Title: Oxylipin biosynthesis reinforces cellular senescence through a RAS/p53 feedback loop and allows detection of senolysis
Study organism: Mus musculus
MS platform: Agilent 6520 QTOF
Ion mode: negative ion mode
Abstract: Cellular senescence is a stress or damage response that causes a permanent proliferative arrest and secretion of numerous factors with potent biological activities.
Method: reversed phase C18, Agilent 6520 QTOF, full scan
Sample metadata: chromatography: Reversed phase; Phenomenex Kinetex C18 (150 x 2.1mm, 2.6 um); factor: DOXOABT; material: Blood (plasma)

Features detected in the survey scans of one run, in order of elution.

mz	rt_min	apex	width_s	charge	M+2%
315.150	26.67	1.3e3	12	-	-
509.419	26.69	1.8e3	12	-	-
223.030	26.69	1.5e3	19	-	-
411.325	26.69	1.5e3	8	-	-
298.273	26.69	1.3e3	7	-	-
171.101	26.71	2.2e3	10	-	-
197.129	26.71	1.7e3	9	-	-
707.606	26.72	2.4e3	19	-	-
853.628	26.72	1.6e3	8	-	-
751.561	26.72	1.6e3	15	-	-
933.693	26.72	1.4e3	7	-	-
695.546	26.72	1.4e3	12	-	-
803.627	26.72	1.3e3	16	-	-
591.520	26.74	1.6e3	14	-	-
677.590	26.74	1.5e3	13	-	-
633.571	26.74	1.5e3	9	-	-
605.521	26.74	1.4e3	19	-	-
819.652	26.74	1.2e3	9	-	-
577.506	26.76	1.8e3	22	-	-
727.268	26.78	2.7e3	34	-	-
775.632	26.78	2.4e3	12	-	-
777.663	26.78	1.8e3	19	-	-
847.685	26.78	1.7e3	17	-	-
779.637	26.78	1.6e3	11	-	-
955.664	26.78	1.3e3	11	-	-
1005.768	26.78	1.3e3	23	-	-
1003.751	26.78	1.2e3	17	-	-
465.416	26.79	1.7e3	9	-	-
661.576	26.79	1.7e3	30	-	-
137.061	26.79	1.4e3	15	-	-
593.505	26.81	1.9e3	24	-	-
609.502	26.83	2.2e3	9	-	-
721.581	26.83	1.8e3	10	-	-
498.915	26.83	1.4e3	17	-	-
728.273	26.83	1.3e3	30	-	-
775.664	26.84	1.7e3	9	-	-
395.354	26.86	1.8e3	29	-	-
521.465	26.86	1.5e3	9	-	-
991.789	26.86	1.2e3	17	-	-
681.557	26.88	2.4e3	16	-	-
863.655	26.88	2.1e3	12	-	-
845.684	26.88	2.0e3	12	-	-
849.656	26.88	1.8e3	38	-	-
709.549	26.88	1.8e3	14	-	-
931.613	26.88	1.3e3	15	-	-
473.293	26.88	1.3e3	6	-	-
873.709	26.89	1.8e3	15	-	-
607.499	26.89	1.6e3	18	-	-
849.675	26.89	1.3e3	9	-	-
169.087	26.91	3.3e3	64	-	-
494.266	26.91	2.1e3	37	-	-
675.596	26.91	1.3e3	14	-	-
705.589	26.93	1.8e3	20	-	-
933.712	26.93	1.7e3	19	-	-
1036.991	26.93	1.6e3	24	-	-
551.487	26.93	1.4e3	9	-	-
923.698	26.93	1.4e3	8	-	-
1005.745	26.93	1.3e3	11	-	-
893.684	26.94	1.6e3	5	-	-
523.421	26.94	1.5e3	6	-	-
179.107	26.94	1.4e3	9	-	-
689.598	26.94	1.2e3	11	-	-
411.327	26.96	2.1e3	18	-	-
579.501	26.96	1.8e3	11	-	-
329.285	26.96	1.8e3	27	-	-
121.064	26.96	1.5e3	24	-	-
693.574	26.98	2.3e3	8	-	-
824.447	26.98	2.2e3	52	-	-
553.386	26.98	1.8e3	6	-	-
833.666	26.98	1.6e3	25	-	-
963.726	26.98	1.4e3	9	-	-
273.137	26.98	1.3e3	18	-	-
947.593	26.99	2.7e3	45	-	-
197.150	26.99	1.8e3	14	-	-
777.675	27.01	1.6e3	9	-	-
777.656	27.03	2.1e3	6	-	-
509.420	27.03	1.9e3	17	-	-
805.655	27.03	1.8e3	37	-	-
737.560	27.03	1.6e3	18	-	-
879.683	27.03	1.6e3	6	-	-
939.687	27.03	1.3e3	7	-	-
423.408	27.04	1.3e3	12	-	-
761.650	27.06	1.4e3	14	-	-
93.032	27.06	1.4e3	48	-	-
1112.980	27.06	1.2e3	25	-	-
411.318	27.08	2.7e3	35	-	-
818.598	27.08	2.3e3	20	-	-
723.562	27.08	2.2e3	10	-	-
823.637	27.08	1.9e3	7	-	-
763.623	27.08	1.9e3	9	-	-
779.618	27.08	1.9e3	17	-	-
555.367	27.08	1.7e3	11	-	-
949.681	27.08	1.5e3	6	-	-
609.478	27.08	1.4e3	8	-	-
1023.754	27.08	1.4e3	14	-	-
157.050	27.09	1.8e3	6	-	-
167.070	27.09	1.6e3	32	-	-
803.623	27.09	1.4e3	22	-	-
921.731	27.09	1.3e3	14	-	-
877.715	27.09	1.2e3	9	1	-
131.070	27.11	2.4e3	90	-	-
663.582	27.11	1.8e3	6	-	-
460.331	27.11	1.5e3	12	-	-
1055.939	27.13	1.7e3	49	-	-
933.677	27.13	1.7e3	14	-	-
651.482	27.13	1.6e3	12	-	-
1049.759	27.13	1.2e3	16	-	-
1079.784	27.13	1.2e3	9	-	-
563.511	27.15	2.0e3	23	-	-
1037.763	27.15	1.5e3	17	-	-
184.177	27.15	1.4e3	61	-	-
919.722	27.15	1.3e3	7	-	-
167.139	27.16	1.4e3	16	-	-
133.053	27.16	1.4e3	24	-	-
648.595	27.16	1.2e3	10	-	-
257.170	27.18	2.7e3	11	-	-
593.496	27.18	2.4e3	15	-	-
695.553	27.18	1.8e3	6	-	-
846.678	27.18	1.5e3	12	-	-
1023.769	27.18	1.4e3	18	-	-
817.660	27.18	1.3e3	16	-	-
921.710	27.20	1.7e3	5	-	-
425.334	27.20	1.6e3	11	-	-
173.081	27.20	1.4e3	7	-	-
825.644	27.20	1.2e3	12	-	-
238.001	27.21	2.8e3	26	-	-
789.671	27.21	1.6e3	12	-	-
295.220	27.21	1.3e3	12	-	-
858.616	27.23	2.4e3	88	-	-
948.595	27.23	2.0e3	40	-	-
721.598	27.23	2.0e3	15	-	-
453.099	27.23	1.9e3	15	-	-
653.470	27.23	1.8e3	9	-	-
795.640	27.23	1.8e3	6	-	-
661.583	27.23	1.5e3	17	-	-
523.435	27.23	1.5e3	4	-	-
981.709	27.23	1.4e3	25	-	-
443.336	27.23	1.4e3	16	-	-
719.597	27.23	1.4e3	5	-	-
1075.794	27.23	1.4e3	11	-	-
459.331	27.25	2.7e3	27	-	-
411.326	27.25	2.5e3	11	-	-
591.518	27.25	1.8e3	23	-	-
109.064	27.25	1.5e3	43	-	-
605.524	27.25	1.3e3	9	-	-
437.367	27.25	1.3e3	14	-	-
909.710	27.25	1.3e3	6	-	-
692.603	27.25	1.2e3	13	-	-
157.084	27.26	2.8e3	11	-	-
143.068	27.26	2.8e3	44	-	-
141.050	27.26	2.3e3	33	-	-
509.427	27.26	1.7e3	12	-	-
665.584	27.28	2.8e3	8	-	-
378.919	27.28	2.7e3	40	-	-
285.031	27.28	2.7e3	12	-	-
693.581	27.28	2.5e3	9	-	-
791.647	27.28	2.4e3	19	-	-
863.654	27.28	2.3e3	13	-	-
818.594	27.28	2.1e3	8	-	-
1036.996	27.28	2.0e3	12	-	-
735.585	27.28	1.8e3	9	-	-
708.618	27.28	1.8e3	8	-	-
1005.771	27.28	1.8e3	30	-	-
937.681	27.28	1.6e3	13	-	-
965.714	27.28	1.6e3	7	-	-
1067.766	27.28	1.4e3	8	-	-
851.653	27.28	1.3e3	13	-	-
257.173	27.30	2.9e3	87	-	-
945.579	27.30	1.9e3	55	1	-
663.597	27.30	1.9e3	9	-	-
675.593	27.30	1.8e3	26	-	-
311.256	27.30	1.8e3	10	-	-
581.453	27.30	1.6e3	5	-	-
889.724	27.30	1.5e3	12	-	-
771.630	27.30	1.4e3	17	-	-
637.505	27.30	1.3e3	7	-	-
195.131	27.31	2.5e3	13	-	-
607.516	27.31	2.0e3	21	-	-
777.644	27.33	2.7e3	6	-	-
891.725	27.33	2.2e3	45	-	-
709.552	27.33	2.0e3	14	-	-
837.641	27.33	1.8e3	6	-	-
919.732	27.33	1.8e3	10	-	-
949.725	27.33	1.7e3	9	-	-
963.731	27.33	1.6e3	14	-	-
1003.754	27.33	1.3e3	6	-	-
975.753	27.33	1.3e3	7	-	-
171.066	27.35	2.1e3	12	-	-
633.566	27.35	1.8e3	7	-	-
269.207	27.35	1.5e3	7	-	-
907.714	27.35	1.3e3	24	-	-
835.658	27.35	1.3e3	14	-	-
139.108	27.36	2.6e3	70	-	-
495.271	27.36	2.0e3	37	-	-
465.431	27.36	1.9e3	14	-	-
717.613	27.36	1.3e3	12	-	-
932.601	27.38	3.0e3	33	-	-
807.646	27.38	2.6e3	15	-	-
793.632	27.38	2.4e3	14	-	-
723.564	27.38	2.0e3	9	-	-
935.732	27.38	2.0e3	14	-	-
805.640	27.38	1.9e3	8	-	-
397.325	27.38	1.8e3	5	-	-
961.721	27.38	1.5e3	18	-	-
1091.818	27.38	1.4e3	8	-	-
1025.748	27.38	1.3e3	17	-	-
521.465	27.40	1.9e3	11	-	-
139.039	27.40	1.8e3	54	-	-
678.582	27.40	1.5e3	7	-	-
241.211	27.40	1.4e3	20	-	-
339.308	27.41	2.6e3	9	-	-
495.421	27.41	1.9e3	5	-	-
121.065	27.41	1.5e3	6	-	-
135.047	27.41	1.3e3	18	-	-
704.596	27.43	2.7e3	22	-	-
721.585	27.43	2.4e3	22	-	-
825.596	27.43	2.4e3	15	-	-
767.557	27.43	2.1e3	12	-	-
719.604	27.43	2.1e3	5	-	-
987.651	27.43	2.0e3	9	-	-
738.572	27.43	1.6e3	10	-	-
1031.781	27.43	1.4e3	14	-	-
1057.761	27.43	1.4e3	10	-	-
1081.775	27.43	1.3e3	8	-	-
593.506	27.45	2.3e3	9	-	-
775.657	27.45	2.1e3	33	-	-
761.644	27.45	1.9e3	15	-	-
449.316	27.45	1.5e3	8	-	-
703.601	27.45	1.4e3	9	-	-
935.703	27.45	1.3e3	11	-	-
145.052	27.47	3.0e3	79	-	-
173.081	27.47	1.5e3	7	-	-
179.139	27.47	1.3e3	33	-	-
709.563	27.48	2.7e3	26	-	-
779.612	27.48	2.5e3	24	-	-
705.594	27.48	2.4e3	10	-	-
949.738	27.48	2.3e3	18	-	-
835.640	27.48	2.3e3	39	-	-
739.578	27.48	2.2e3	4	-	-
988.630	27.48	2.1e3	21	-	-
937.692	27.48	2.1e3	15	-	-
849.659	27.48	2.1e3	15	-	-
939.701	27.48	1.8e3	12	-	-
794.654	27.48	1.7e3	7	-	-
441.296	27.48	1.7e3	15	-	-
979.737	27.48	1.6e3	25	-	-
878.702	27.48	1.6e3	10	-	-
993.759	27.48	1.5e3	19	-	-
989.744	27.48	1.5e3	4	-	-
995.707	27.48	1.4e3	15	-	-
922.709	27.48	1.3e3	15	-	-
577.506	27.50	2.4e3	19	-	-
425.326	27.50	1.5e3	9	-	-
511.400	27.50	1.3e3	8	-	-
778.656	27.50	1.3e3	13	-	-
195.140	27.52	2.6e3	13	-	-
221.153	27.52	2.3e3	34	-	-
381.349	27.52	2.2e3	21	-	-
619.538	27.52	1.8e3	25	-	-
689.590	27.52	1.6e3	21	-	-
987.630	27.53	3.0e3	19	-	-
704.602	27.53	2.9e3	7	-	-
491.361	27.53	2.8e3	18	-	-
579.502	27.53	2.1e3	27	-	-
825.627	27.53	2.1e3	24	-	-
795.626	27.53	2.0e3	12	-	-
903.688	27.53	1.7e3	12	-	-
498.915	27.53	1.7e3	18	-	-
977.766	27.53	1.6e3	12	-	-
1022.762	27.53	1.5e3	9	-	-
1001.760	27.53	1.5e3	12	-	-
883.630	27.53	1.5e3	11	-	-
339.321	27.55	3.1e3	12	-	-
607.508	27.55	2.3e3	12	-	-
535.484	27.55	2.1e3	9	-	-
763.660	27.55	2.0e3	18	-	-
807.659	27.55	1.8e3	9	-	-
241.147	27.55	1.7e3	11	-	-
1007.777	27.55	1.3e3	14	-	-
563.522	27.57	3.2e3	28	-	-
648.599	27.57	2.3e3	11	-	-
159.072	27.57	2.3e3	24	-	-
225.120	27.57	1.8e3	7	-	-
151.109	27.57	1.8e3	48	-	-
89.026	27.57	1.5e3	42	-	-
715.588	27.57	1.4e3	13	-	-
859.706	27.57	1.3e3	11	-	-
849.671	27.58	2.4e3	9	-	-
769.400	27.58	2.3e3	12	-	-
823.650	27.58	2.2e3	11	-	-
839.608	27.58	2.1e3	17	-	-
981.702	27.58	1.9e3	17	-	-
1021.747	27.58	1.7e3	10	-	-
257.938	27.58	1.5e3	16	-	-
826.625	27.58	1.5e3	9	-	-
897.638	27.58	1.3e3	9	-	-
931.772	27.58	1.2e3	5	-	-
551.505	27.60	2.2e3	19	-	-
431.341	27.60	2.1e3	60	-	-
793.661	27.60	1.8e3	9	-	-
565.491	27.60	1.6e3	9	-	-
765.633	27.60	1.6e3	13	-	-
713.592	27.60	1.5e3	18	-	-
810.661	27.60	1.4e3	14	-	-
969.669	27.60	1.3e3	23	-	-
829.664	27.60	1.3e3	10	-	-
768.864	27.60	1.2e3	34	-	-
395.364	27.62	2.4e3	7	-	-
649.577	27.62	1.9e3	11	-	-
165.125	27.62	1.5e3	15	-	-
937.711	27.62	1.3e3	9	-	-
779.642	27.63	2.4e3	10	-	-
893.697	27.63	2.4e3	17	-	-
737.565	27.63	2.4e3	27	-	-
695.550	27.63	2.2e3	12	-	-
1037.757	27.63	2.0e3	15	-	-
951.710	27.63	2.0e3	16	-	-
993.732	27.63	1.7e3	12	-	-
853.623	27.63	1.7e3	9	-	-
881.637	27.63	1.6e3	10	-	-
692.594	27.63	1.4e3	20	-	-
517.388	27.63	1.2e3	12	-	-
948.725	27.63	1.2e3	12	-	-
719.604	27.65	1.8e3	9	-	-
227.156	27.65	1.6e3	12	-	-
991.781	27.65	1.4e3	18	-	-
877.724	27.67	1.8e3	20	-	-
225.026	27.67	1.3e3	15	-	-
851.662	27.68	2.5e3	19	-	-
809.614	27.68	2.5e3	12	-	-
593.501	27.68	2.3e3	18	-	-
749.613	27.68	2.3e3	10	-	-
761.651	27.68	1.8e3	6	-	-
769.569	27.68	1.7e3	9	-	-
931.751	27.68	1.6e3	8	-	-
1065.793	27.68	1.6e3	10	-	-
848.669	27.68	1.6e3	21	-	-
481.394	27.68	1.4e3	10	-	-
221.155	27.70	2.7e3	10	-	-
153.055	27.70	2.2e3	17	-	-
157.085	27.72	2.8e3	18	-	-
803.610	27.72	2.6e3	14	-	-
185.085	27.72	1.8e3	13	-	-
658.552	27.73	3.2e3	12	-	-
921.715	27.73	2.6e3	8	-	-
909.682	27.73	2.2e3	15	-	-
874.700	27.73	2.2e3	22	-	-
639.479	27.73	2.1e3	15	-	-
581.453	27.73	2.1e3	20	-	-
947.724	27.73	2.0e3	14	-	-
933.687	27.73	1.8e3	14	-	-
953.689	27.73	1.6e3	10	-	-
1079.806	27.73	1.6e3	9	-	-
964.735	27.73	1.5e3	15	-	-
955.690	27.73	1.5e3	9	-	-
892.727	27.73	1.5e3	11	-	-
285.267	27.73	1.3e3	34	-	-
1087.778	27.73	1.3e3	9	-	-
1089.827	27.73	1.2e3	16	-	-
607.513	27.75	2.0e3	11	-	-
689.598	27.75	1.8e3	6	-	-
1119.826	27.75	1.4e3	30	-	-
662.596	27.75	1.2e3	9	-	-
131.069	27.77	2.3e3	28	-	-
197.130	27.77	2.0e3	15	-	-
605.517	27.77	1.8e3	13	-	-
833.678	27.77	1.5e3	15	-	-
706.613	27.77	1.3e3	6	-	-
963.758	27.79	2.9e3	19	-	-
818.600	27.79	2.6e3	39	-	-
1021.777	27.79	2.4e3	22	-	-
748.627	27.79	2.1e3	11	-	-
200.121	27.79	2.0e3	30	-	-
760.603	27.79	1.9e3	12	-	-
1049.784	27.79	1.7e3	22	-	-
1051.783	27.79	1.6e3	39	-	-
1039.757	27.79	1.6e3	12	-	-
778.641	27.79	1.6e3	12	-	-
855.625	27.79	1.5e3	9	-	-
803.626	27.80	2.8e3	30	-	-
431.343	27.80	2.4e3	16	-	-
179.104	27.80	2.0e3	9	-	-
1005.792	27.80	1.9e3	21	-	-
241.146	27.80	1.9e3	12	-	-
923.710	27.80	1.7e3	8	-	-
425.329	27.80	1.6e3	15	-	-
975.770	27.80	1.4e3	9	-	-
271.151	27.80	1.3e3	6	-	-
895.692	27.80	1.2e3	11	-	-
110.988	27.82	3.3e3	15	-	-
521.471	27.82	2.4e3	11	-	-
595.500	27.82	1.6e3	13	-	-
523.437	27.82	1.5e3	13	-	-
831.694	27.82	1.4e3	11	-	-
653.490	27.84	3.1e3	12	-	-
776.642	27.84	2.6e3	19	-	-
666.607	27.84	2.5e3	10	-	-
770.349	27.84	2.3e3	21	-	-
889.693	27.84	2.2e3	12	-	-
965.738	27.84	1.9e3	27	-	-
